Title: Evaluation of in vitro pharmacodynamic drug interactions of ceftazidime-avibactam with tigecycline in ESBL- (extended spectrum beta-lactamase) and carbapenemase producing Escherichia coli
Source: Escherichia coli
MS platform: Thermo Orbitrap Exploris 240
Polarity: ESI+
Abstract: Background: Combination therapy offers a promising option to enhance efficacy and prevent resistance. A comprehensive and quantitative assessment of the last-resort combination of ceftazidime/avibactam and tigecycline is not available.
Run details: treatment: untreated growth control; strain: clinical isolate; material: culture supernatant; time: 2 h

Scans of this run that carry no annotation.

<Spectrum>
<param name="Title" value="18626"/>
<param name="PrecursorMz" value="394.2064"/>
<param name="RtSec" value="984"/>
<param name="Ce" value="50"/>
<mz_values>84.081 70.065 157.134 129.102 251.896 307.981 236.204</mz_values>
<intensity_values>100 42 34 31 29 29 28</intensity_values>
</Spectrum>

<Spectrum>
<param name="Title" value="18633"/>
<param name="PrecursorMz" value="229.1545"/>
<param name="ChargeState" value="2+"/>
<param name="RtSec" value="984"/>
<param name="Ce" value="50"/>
<mz_values>70.065 84.081 229.154</mz_values>
<intensity_values>100 10 5</intensity_values>
</Spectrum>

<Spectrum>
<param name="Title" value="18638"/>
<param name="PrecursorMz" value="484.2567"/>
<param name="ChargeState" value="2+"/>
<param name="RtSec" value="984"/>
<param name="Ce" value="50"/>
<mz_values>228.424 484.257 594.305 566.310 134.753 203.066 655.928 196.068 163.625 228.399 112.817</mz_values>
<intensity_values>100 75 61 61 56 55 55 54 54 52 51</intensity_values>
</Spectrum>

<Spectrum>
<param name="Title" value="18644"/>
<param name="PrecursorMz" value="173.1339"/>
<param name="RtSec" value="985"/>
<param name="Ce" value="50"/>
<mz_values>84.081 70.065 60.081 60.056</mz_values>
<intensity_values>100 62 24 13</intensity_values>
</Spectrum>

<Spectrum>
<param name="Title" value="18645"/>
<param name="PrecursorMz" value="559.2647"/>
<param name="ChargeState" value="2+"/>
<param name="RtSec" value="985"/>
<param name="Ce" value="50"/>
<mz_values>228.418 256.735 124.596 121.225</mz_values>
<intensity_values>100 18 16 16</intensity_values>
</Spectrum>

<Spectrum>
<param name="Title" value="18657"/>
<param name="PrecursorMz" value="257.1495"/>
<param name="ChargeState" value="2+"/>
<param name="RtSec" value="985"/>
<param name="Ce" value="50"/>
<mz_values>98.096 228.427 98.060 84.081 70.065 223.145 219.890 59.254 90.978 397.642 71.479 85.716</mz_values>
<intensity_values>100 39 32 22 19 10 7 7 7 7 6 6</intensity_values>
</Spectrum>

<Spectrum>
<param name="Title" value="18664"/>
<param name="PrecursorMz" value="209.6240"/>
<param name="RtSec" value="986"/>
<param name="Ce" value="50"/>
<mz_values>70.065 84.081 84.044 86.621 62.552 81.366 92.753 91.326 54.113</mz_values>
<intensity_values>100 61 37 29 24 22 22 21 20</intensity_values>
</Spectrum>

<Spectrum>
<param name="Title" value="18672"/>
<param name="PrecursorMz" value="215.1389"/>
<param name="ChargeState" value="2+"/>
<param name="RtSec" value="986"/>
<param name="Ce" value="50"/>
<mz_values>70.065 215.140</mz_values>
<intensity_values>100 5</intensity_values>
</Spectrum>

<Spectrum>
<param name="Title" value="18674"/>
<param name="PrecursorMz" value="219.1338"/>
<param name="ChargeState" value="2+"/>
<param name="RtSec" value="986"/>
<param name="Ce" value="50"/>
<mz_values>74.060 228.431 86.097 60.044 228.399 72.081 84.081 132.102 133.887 70.063 138.534 118.086 55.284 81.819 82.272 69.917 59.071</mz_values>
<intensity_values>100 59 46 43 36 31 27 23 17 15 14 14 14 13 12 12 12</intensity_values>
</Spectrum>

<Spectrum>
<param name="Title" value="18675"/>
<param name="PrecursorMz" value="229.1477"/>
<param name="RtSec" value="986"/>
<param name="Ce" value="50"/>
<mz_values>70.065 84.081</mz_values>
<intensity_values>100 7</intensity_values>
</Spectrum>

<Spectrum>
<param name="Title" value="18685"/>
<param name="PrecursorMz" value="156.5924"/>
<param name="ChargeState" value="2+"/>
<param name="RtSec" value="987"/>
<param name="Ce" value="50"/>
<mz_values>110.071 70.065 83.060 228.406 60.055 93.044 82.052 175.119 116.071 95.060 111.075 156.592 112.087 228.436 72.081 81.045</mz_values>
<intensity_values>100 32 18 13 12 12 10 9 6 5 5 4 4 4 3 3</intensity_values>
</Spectrum>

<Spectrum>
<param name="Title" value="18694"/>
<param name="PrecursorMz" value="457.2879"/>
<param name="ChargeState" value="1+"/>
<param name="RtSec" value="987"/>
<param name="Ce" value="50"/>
<mz_values>70.065 84.081 224.841 137.868</mz_values>
<intensity_values>100 53 23 17</intensity_values>
</Spectrum>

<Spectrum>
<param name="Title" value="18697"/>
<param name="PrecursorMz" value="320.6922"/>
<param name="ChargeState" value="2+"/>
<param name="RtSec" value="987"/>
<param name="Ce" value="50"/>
<mz_values>228.423 110.072 84.081 156.369 114.390 111.552 167.788</mz_values>
<intensity_values>100 58 51 18 17 16 16</intensity_values>
</Spectrum>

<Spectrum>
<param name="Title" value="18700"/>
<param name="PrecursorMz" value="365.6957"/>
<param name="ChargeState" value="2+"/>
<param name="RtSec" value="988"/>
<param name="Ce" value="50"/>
<mz_values>84.081 228.433 228.370 171.758 380.032 94.579 178.047</mz_values>
<intensity_values>100 73 38 36 33 33 30</intensity_values>
</Spectrum>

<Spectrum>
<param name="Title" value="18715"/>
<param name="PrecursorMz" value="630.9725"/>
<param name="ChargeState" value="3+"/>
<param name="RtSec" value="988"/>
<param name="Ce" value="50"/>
<mz_values>228.422 276.934 626.825 316.429 640.190 550.280 709.631 399.867</mz_values>
<intensity_values>100 6 6 5 5 5 5 5</intensity_values>
</Spectrum>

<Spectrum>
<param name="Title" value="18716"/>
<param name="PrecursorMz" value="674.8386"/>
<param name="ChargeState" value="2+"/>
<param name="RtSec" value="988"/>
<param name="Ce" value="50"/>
<mz_values>674.839 228.406 805.029 216.994 198.476 448.454</mz_values>
<intensity_values>100 58 55 51 48 48</intensity_values>
</Spectrum>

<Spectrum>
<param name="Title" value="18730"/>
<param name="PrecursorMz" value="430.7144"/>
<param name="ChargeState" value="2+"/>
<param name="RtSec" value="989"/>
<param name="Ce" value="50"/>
<mz_values>228.411 130.086 758.048 108.291 637.646 107.664 136.946</mz_values>
<intensity_values>100 47 45 42 39 39 37</intensity_values>
</Spectrum>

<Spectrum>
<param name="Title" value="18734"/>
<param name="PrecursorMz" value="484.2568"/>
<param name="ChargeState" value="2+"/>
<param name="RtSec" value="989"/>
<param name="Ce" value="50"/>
<mz_values>228.417 320.329 184.929 180.114 633.376 214.964</mz_values>
<intensity_values>100 26 24 23 22 20</intensity_values>
</Spectrum>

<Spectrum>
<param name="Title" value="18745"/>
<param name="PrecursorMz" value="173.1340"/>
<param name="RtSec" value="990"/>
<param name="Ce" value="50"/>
<mz_values>84.081 70.065 41.366 63.594 63.233 60.081 89.709</mz_values>
<intensity_values>100 93 23 19 19 19 17</intensity_values>
</Spectrum>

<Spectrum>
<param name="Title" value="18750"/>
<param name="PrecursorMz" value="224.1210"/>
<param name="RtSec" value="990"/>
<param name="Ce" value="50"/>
<mz_values>84.081 110.072 136.075 91.055</mz_values>
<intensity_values>100 90 47 34</intensity_values>
</Spectrum>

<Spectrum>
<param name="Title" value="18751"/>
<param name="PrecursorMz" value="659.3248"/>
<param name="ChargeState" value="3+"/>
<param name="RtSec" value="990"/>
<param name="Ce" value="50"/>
<mz_values>228.406 911.950 672.514 358.390 173.199 154.089</mz_values>
<intensity_values>100 43 28 25 24 21</intensity_values>
</Spectrum>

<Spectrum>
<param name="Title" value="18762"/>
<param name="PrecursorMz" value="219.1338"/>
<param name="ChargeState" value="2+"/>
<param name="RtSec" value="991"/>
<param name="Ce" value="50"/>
<mz_values>228.417 74.060 86.096 60.044 72.081 84.081 173.129 350.232 134.462 120.562 132.948 162.386 57.073 168.531</mz_values>
<intensity_values>100 52 38 30 28 24 12 9 9 8 8 8 8 7</intensity_values>
</Spectrum>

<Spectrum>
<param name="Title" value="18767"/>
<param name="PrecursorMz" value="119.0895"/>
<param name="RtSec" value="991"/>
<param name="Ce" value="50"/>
<mz_values>73.084 64.000 50.044 76.913 52.987</mz_values>
<intensity_values>100 60 48 46 43</intensity_values>
</Spectrum>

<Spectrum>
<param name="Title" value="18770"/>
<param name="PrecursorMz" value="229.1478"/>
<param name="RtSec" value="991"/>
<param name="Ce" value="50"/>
<mz_values>70.065 84.081</mz_values>
<intensity_values>100 4</intensity_values>
</Spectrum>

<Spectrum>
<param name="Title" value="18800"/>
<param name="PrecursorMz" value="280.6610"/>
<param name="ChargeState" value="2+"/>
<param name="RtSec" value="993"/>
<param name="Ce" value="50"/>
<mz_values>228.408 84.081 426.331 524.464 530.273 77.316 232.293</mz_values>
<intensity_values>100 56 24 23 22 20 20</intensity_values>
</Spectrum>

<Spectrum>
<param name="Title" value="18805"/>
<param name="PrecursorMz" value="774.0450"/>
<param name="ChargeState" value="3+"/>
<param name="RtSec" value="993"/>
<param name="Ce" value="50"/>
<mz_values>228.417 752.717 228.476 753.049 231.434 2185.941 223.043 228.584 228.357 430.136</mz_values>
<intensity_values>100 28 28 24 17 16 16 14 14 14</intensity_values>
</Spectrum>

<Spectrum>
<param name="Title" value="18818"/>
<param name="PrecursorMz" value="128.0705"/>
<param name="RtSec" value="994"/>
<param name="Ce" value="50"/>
<mz_values>82.065 55.054 128.071 100.076 70.065 45.007 110.000</mz_values>
<intensity_values>100 38 31 28 12 9 9</intensity_values>
</Spectrum>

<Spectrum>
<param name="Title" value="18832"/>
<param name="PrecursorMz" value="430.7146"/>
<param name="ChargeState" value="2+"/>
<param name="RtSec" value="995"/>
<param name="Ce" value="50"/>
<mz_values>228.418 539.073 130.087 197.283 115.836 190.300</mz_values>
<intensity_values>100 7 7 6 5 5</intensity_values>
</Spectrum>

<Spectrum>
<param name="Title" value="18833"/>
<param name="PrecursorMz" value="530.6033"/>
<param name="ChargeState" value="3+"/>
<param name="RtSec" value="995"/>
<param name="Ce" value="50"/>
<mz_values>228.414 587.846 502.059 1029.250 320.412</mz_values>
<intensity_values>100 54 51 51 48</intensity_values>
</Spectrum>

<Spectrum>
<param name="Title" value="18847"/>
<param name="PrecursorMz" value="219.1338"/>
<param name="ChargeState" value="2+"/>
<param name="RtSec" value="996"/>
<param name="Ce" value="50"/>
<mz_values>74.060 60.044 228.410 86.096 84.081 72.081 72.513 97.901 86.102 416.272 61.379 125.855</mz_values>
<intensity_values>100 62 62 55 38 29 16 15 13 13 12 12</intensity_values>
</Spectrum>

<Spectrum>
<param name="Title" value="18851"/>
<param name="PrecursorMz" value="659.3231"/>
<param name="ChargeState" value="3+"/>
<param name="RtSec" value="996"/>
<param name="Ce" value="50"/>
<mz_values>228.417 911.445 1809.365 1353.410 183.058 159.642</mz_values>
<intensity_values>100 12 9 9 8 7</intensity_values>
</Spectrum>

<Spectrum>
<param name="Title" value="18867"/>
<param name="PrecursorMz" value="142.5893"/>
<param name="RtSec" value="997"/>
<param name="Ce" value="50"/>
<mz_values>110.071 84.081 70.065 135.550</mz_values>
<intensity_values>100 53 27 12</intensity_values>
</Spectrum>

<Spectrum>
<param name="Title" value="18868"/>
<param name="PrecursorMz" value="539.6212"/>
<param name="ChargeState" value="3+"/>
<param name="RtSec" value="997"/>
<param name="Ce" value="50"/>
<mz_values>228.426 1614.408 1020.966 1412.787 152.607 195.881 448.362</mz_values>
<intensity_values>100 30 29 28 27 25 22</intensity_values>
</Spectrum>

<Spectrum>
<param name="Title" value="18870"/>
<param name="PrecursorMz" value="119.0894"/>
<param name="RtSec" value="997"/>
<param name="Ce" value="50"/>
<mz_values>73.084 72.081 53.971 51.990</mz_values>
<intensity_values>100 64 52 49</intensity_values>
</Spectrum>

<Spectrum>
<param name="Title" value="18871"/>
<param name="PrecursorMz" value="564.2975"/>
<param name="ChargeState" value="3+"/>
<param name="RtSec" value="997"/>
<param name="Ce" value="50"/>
<mz_values>228.424 946.587 151.300 214.386</mz_values>
<intensity_values>100 28 23 21</intensity_values>
</Spectrum>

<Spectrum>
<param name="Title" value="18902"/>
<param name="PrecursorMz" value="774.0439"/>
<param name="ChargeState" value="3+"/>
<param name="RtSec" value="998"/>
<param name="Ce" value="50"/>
<mz_values>228.406 753.045 228.436 1440.684 2315.511 221.658 302.222 181.059 177.291</mz_values>
<intensity_values>100 48 44 26 25 24 24 23 19</intensity_values>
</Spectrum>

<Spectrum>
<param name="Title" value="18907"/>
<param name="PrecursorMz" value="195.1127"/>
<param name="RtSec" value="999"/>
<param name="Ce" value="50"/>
<mz_values>70.065 195.113</mz_values>
<intensity_values>100 29</intensity_values>
</Spectrum>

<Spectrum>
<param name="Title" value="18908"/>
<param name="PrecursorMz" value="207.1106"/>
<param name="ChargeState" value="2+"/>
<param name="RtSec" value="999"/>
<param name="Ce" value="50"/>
<mz_values>110.071 84.044 84.081 228.411 54.661 182.407 53.067 67.530 274.536 114.638 56.050 88.726</mz_values>
<intensity_values>100 52 49 38 18 16 15 15 14 14 13 13</intensity_values>
</Spectrum>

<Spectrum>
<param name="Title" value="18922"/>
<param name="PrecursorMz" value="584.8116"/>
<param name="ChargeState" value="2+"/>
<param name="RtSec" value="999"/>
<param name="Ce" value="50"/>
<mz_values>228.404 228.435 584.817 419.106 256.898 334.437 132.628 195.933 129.103 190.347</mz_values>
<intensity_values>100 54 32 27 26 26 26 25 25 23</intensity_values>
</Spectrum>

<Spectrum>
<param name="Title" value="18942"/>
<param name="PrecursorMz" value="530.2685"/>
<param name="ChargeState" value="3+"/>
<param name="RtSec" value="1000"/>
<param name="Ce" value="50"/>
<mz_values>228.417 489.683 214.187</mz_values>
<intensity_values>100 14 13</intensity_values>
</Spectrum>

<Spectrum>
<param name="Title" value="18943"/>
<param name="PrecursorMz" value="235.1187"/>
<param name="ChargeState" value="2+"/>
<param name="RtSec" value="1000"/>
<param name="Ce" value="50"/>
<mz_values>110.071 235.119 228.402 228.434 70.065 82.052 64.215 141.549 83.229 71.275 121.772</mz_values>
<intensity_values>100 84 58 45 27 17 15 13 13 12 12</intensity_values>
</Spectrum>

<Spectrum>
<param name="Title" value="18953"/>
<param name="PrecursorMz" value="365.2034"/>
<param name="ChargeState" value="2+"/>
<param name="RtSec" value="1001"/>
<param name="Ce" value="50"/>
<mz_values>84.081 228.420 127.086 575.330 556.755 101.071</mz_values>
<intensity_values>100 79 36 32 22 22</intensity_values>
</Spectrum>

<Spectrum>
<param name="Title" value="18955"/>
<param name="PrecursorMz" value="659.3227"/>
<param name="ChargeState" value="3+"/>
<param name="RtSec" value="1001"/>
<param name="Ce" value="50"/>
<mz_values>228.418 911.930 911.451 1459.931 912.452 326.158 266.834</mz_values>
<intensity_values>100 74 69 46 45 38 37</intensity_values>
</Spectrum>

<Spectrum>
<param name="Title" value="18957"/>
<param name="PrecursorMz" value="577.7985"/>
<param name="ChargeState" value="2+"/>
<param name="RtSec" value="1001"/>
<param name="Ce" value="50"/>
<mz_values>228.431 228.399 1040.715 228.672 129.102 126.353</mz_values>
<intensity_values>100 58 32 30 29 23</intensity_values>
</Spectrum>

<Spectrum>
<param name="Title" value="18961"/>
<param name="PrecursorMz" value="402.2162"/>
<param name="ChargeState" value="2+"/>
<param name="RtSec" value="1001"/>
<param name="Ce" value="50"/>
<mz_values>228.410 129.102 228.463 337.745 147.946 165.606 133.229 92.266 100.558</mz_values>
<intensity_values>100 31 29 28 28 27 26 25 23</intensity_values>
</Spectrum>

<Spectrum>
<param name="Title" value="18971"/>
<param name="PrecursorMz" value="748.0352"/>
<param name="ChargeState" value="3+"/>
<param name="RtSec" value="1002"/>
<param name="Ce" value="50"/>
<mz_values>228.404 228.433 1401.533 879.487 368.311 198.209 1347.219</mz_values>
<intensity_values>100 58 41 40 39 36 34</intensity_values>
</Spectrum>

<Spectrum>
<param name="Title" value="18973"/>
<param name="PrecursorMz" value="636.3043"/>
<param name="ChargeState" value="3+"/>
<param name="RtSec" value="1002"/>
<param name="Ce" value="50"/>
<mz_values>228.417 1652.570 1140.322 760.137 416.615 545.249 494.410 382.246</mz_values>
<intensity_values>100 8 7 6 6 6 6 6</intensity_values>
</Spectrum>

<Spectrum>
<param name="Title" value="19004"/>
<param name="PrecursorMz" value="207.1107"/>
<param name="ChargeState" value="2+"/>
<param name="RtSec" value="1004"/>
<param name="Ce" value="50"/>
<mz_values>110.071 84.081 84.044 228.412 83.060 102.055 303.998 130.051 56.049 87.288 166.805 129.202</mz_values>
<intensity_values>100 41 41 18 17 15 14 13 13 13 12 11</intensity_values>
</Spectrum>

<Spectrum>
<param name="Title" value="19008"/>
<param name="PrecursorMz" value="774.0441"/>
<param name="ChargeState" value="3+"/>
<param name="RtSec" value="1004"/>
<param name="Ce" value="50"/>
<mz_values>228.432 228.401 752.719 753.044 375.055 1343.606 1151.074 171.078</mz_values>
<intensity_values>100 52 44 39 31 28 28 25</intensity_values>
</Spectrum>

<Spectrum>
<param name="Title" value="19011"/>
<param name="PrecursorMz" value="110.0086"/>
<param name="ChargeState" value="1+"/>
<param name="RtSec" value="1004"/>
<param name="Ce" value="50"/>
<mz_values>68.982 86.993 82.014 100.025 86.050 83.060 93.045 54.082 41.066</mz_values>
<intensity_values>100 81 59 46 33 33 33 26 25</intensity_values>
</Spectrum>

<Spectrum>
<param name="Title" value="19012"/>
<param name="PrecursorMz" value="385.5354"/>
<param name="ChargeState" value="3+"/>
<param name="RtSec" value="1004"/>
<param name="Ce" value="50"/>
<mz_values>228.418 179.838 501.199 373.960 163.409</mz_values>
<intensity_values>100 16 14 13 13</intensity_values>
</Spectrum>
